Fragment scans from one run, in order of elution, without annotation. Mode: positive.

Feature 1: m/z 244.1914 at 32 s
high [>30%]: 81.0668
mid [10-30%]: 83.0817, 126.0232
low [<10%]: 98.8944, 133.0852, 134.1742, 177.9381, 217.8261

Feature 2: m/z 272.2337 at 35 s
high [>30%]: 45.0438
mid [10-30%]: 217.1423
low [<10%]: 59.9476, 80.9734, 179.8588, 194.0804, 196.9384, 231.8398

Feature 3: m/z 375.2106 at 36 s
high [>30%]: 221.1076, 375.2098
mid [10-30%]: 107.0819, 176.0269
low [<10%]: 90.0313, 148.1061, 221.2074, 301.1179, 334.6673, 364.9343, 366.0214

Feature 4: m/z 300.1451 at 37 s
high [>30%]: 92.0470, 106.0686, 152.0478, 180.0303
mid [10-30%]: 108.0794, 135.1183, 163.8169, 261.2919
low [<10%]: 107.0174, 108.0180, 152.0860, 166.2066, 175.2129, 180.0840, 187.9653

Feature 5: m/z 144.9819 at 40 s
high [>30%]: 62.9296, 65.0320
mid [10-30%]: 92.0989
low [<10%]: 62.9767, 129.0303

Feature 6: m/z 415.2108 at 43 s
high [>30%]: 119.0845
mid [10-30%]: 71.9316, 79.0545, 91.0582, 111.0419, 120.0849, 123.8803
low [<10%]: 81.0707, 86.9566, 89.1042, 104.9360, 166.9634, 206.1780, 349.9796, 355.6548, 363.3958, 397.1882, 397.2537

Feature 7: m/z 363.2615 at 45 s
high [>30%]: 87.9073, 114.9121, 153.9141, 176.2254, 180.1975, 186.0583, 256.8462, 266.0966, 325.2762
mid [10-30%]: 136.0233, 225.8610

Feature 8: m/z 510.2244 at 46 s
high [>30%]: 125.0156, 179.0655, 222.0655, 492.2159, 510.2281
mid [10-30%]: 43.0211, 110.0579, 117.0497, 222.9116, 340.1532, 450.1999, 484.7703
low [<10%]: 187.9878, 271.1574, 316.7878, 376.1459, 436.1924

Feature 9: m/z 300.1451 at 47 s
high [>30%]: 45.0362, 106.0625, 150.0385, 282.1246
mid [10-30%]: 168.0473, 180.0230
low [<10%]: 76.8810, 83.9937, 93.0872, 105.8737, 131.1232, 233.9169, 234.8051, 281.3292, 282.2838

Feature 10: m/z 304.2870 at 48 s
high [>30%]: 107.0681
mid [10-30%]: 185.1210
low [<10%]: 69.0148, 116.1412, 151.8898, 266.1539

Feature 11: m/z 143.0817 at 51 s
high [>30%]: 60.1255, 70.4102, 85.2088, 94.1949, 107.6959, 109.3234, 139.9504

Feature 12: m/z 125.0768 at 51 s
high [>30%]: 43.0312
mid [10-30%]: 42.0317
low [<10%]: 57.9329, 58.0503

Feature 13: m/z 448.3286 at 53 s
high [>30%]: 55.0185, 70.0305, 99.0417, 120.0049, 145.0950, 264.2779, 376.2829, 412.3091
mid [10-30%]: 52.9308, 70.0542, 123.0413, 123.0691, 200.0892, 305.2581, 310.2675, 364.2862, 382.2875, 383.3184

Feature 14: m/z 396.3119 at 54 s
high [>30%]: 83.0870, 85.0291, 139.0889, 217.1919
mid [10-30%]: 83.1188, 85.0506, 134.0874, 254.2388, 305.8788, 308.7735, 360.1557, 370.4341
low [<10%]: 204.8775, 205.1579, 269.8781, 292.8917, 312.8497, 370.2976

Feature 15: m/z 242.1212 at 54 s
high [>30%]: 66.0412, 108.0414, 168.0510
mid [10-30%]: 43.0517, 51.0251, 137.8374
low [<10%]: 51.0455, 112.9383, 121.8616, 139.9842, 151.9037, 191.8700

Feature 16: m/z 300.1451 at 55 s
high [>30%]: 66.0425, 78.0315, 106.0654
mid [10-30%]: 93.0559, 94.0605, 121.0116, 131.0891, 300.1474
low [<10%]: 78.0591, 131.1308, 213.0642, 229.0709, 294.1611

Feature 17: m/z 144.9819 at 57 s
high [>30%]: 62.9302
low [<10%]: 89.9933, 141.0467

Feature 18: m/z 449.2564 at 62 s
high [>30%]: 69.0711, 84.0779, 125.0143, 169.0834, 183.1427, 210.1825, 211.1928, 222.0694, 243.1474, 396.2054
mid [10-30%]: 80.9076, 167.0226, 168.1771, 220.0579, 240.0803, 433.3401
low [<10%]: 317.6559, 375.2329

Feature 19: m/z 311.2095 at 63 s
high [>30%]: 45.0439, 98.9870
mid [10-30%]: 59.0313, 99.0166, 149.0986, 199.1950, 278.2639
low [<10%]: 96.1307, 171.1168

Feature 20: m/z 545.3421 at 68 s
high [>30%]: 104.1074, 184.0705, 185.0730, 545.3404
mid [10-30%]: 86.0947, 87.0986, 104.9720, 105.1093, 124.9992, 258.1030, 527.3234
low [<10%]: 104.1397, 109.9986, 213.1665, 428.7786

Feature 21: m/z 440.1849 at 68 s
high [>30%]: 71.0705, 146.0616, 161.0752, 235.0896
low [<10%]: 44.0518, 115.9987, 161.1038, 231.2704, 231.8743, 235.2352, 315.0298, 320.9615, 403.2071

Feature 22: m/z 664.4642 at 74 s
high [>30%]: 89.0625, 323.1712, 403.2304, 437.9397
mid [10-30%]: 181.1786, 227.2249, 303.2349, 339.2118, 378.3214, 395.6886, 403.7385, 444.7933, 535.2813, 599.8307, 632.3707
low [<10%]: 109.9370, 147.0722, 461.4953

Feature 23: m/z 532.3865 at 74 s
high [>30%]: 45.0376, 89.0604, 133.0866, 149.1332, 165.0896, 209.1225, 403.2343, 428.8636
mid [10-30%]: 57.0669, 105.0306, 135.0754, 168.8080, 177.1141, 233.1866, 234.1975, 315.1786
low [<10%]: 507.3799, 532.3882

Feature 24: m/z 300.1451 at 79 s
high [>30%]: 93.0557, 106.0657, 300.1437
mid [10-30%]: 80.0454, 91.0551, 252.0728
low [<10%]: 46.0131, 62.0286, 67.0444, 80.0865, 140.1813, 227.2875

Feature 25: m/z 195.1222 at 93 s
high [>30%]: 45.0368, 68.0542, 78.0387
low [<10%]: 72.8751, 125.8763, 136.9899

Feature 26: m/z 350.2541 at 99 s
high [>30%]: 87.0607
low [<10%]: 60.9754

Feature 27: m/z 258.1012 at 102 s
high [>30%]: 106.0646
mid [10-30%]: 92.0455
low [<10%]: 93.0546, 106.0940, 132.0244, 156.1812

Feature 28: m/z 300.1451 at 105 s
high [>30%]: 106.0665
mid [10-30%]: 77.0363, 78.0357, 106.9644, 108.0852, 180.0284, 195.0612, 295.1040
low [<10%]: 78.0596, 82.0428, 167.9611, 230.1807, 300.1465

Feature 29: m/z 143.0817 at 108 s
high [>30%]: 51.6431, 95.0427
mid [10-30%]: 50.7137, 52.8967, 58.2705, 71.3389, 72.8653, 90.5664

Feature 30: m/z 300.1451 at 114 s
high [>30%]: 106.0687
mid [10-30%]: 93.0591, 107.0652, 147.0235, 202.9014
low [<10%]: 59.9786, 71.9269, 75.0724, 111.0418, 122.1408, 132.8664, 171.9966, 216.1882, 246.2969, 246.9286, 279.8843

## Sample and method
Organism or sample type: Mus musculus
Study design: Plasma from NOD mice that progressed to type 1 diabetes or stayed non-diabetic was profiled by metabolomics and lipidomics to find biomarkers of beta-cell destruction and disease progression.
Preparation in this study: Plasma lipidomics by CSH column LC-QTOF (Agilent 6530B), positive mode, MS/MS of pooled samples.
This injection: method: CSH lipidomics, positive mode, MS/MS, Agilent 6530B QTOF; health: diabetic; strain: NOD; material: plasma
Data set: Metabolomics Workbench ST000075 - GNPS - Combined Metabolomics and Lipidomics of Type 1 Diabetes (QTOF)
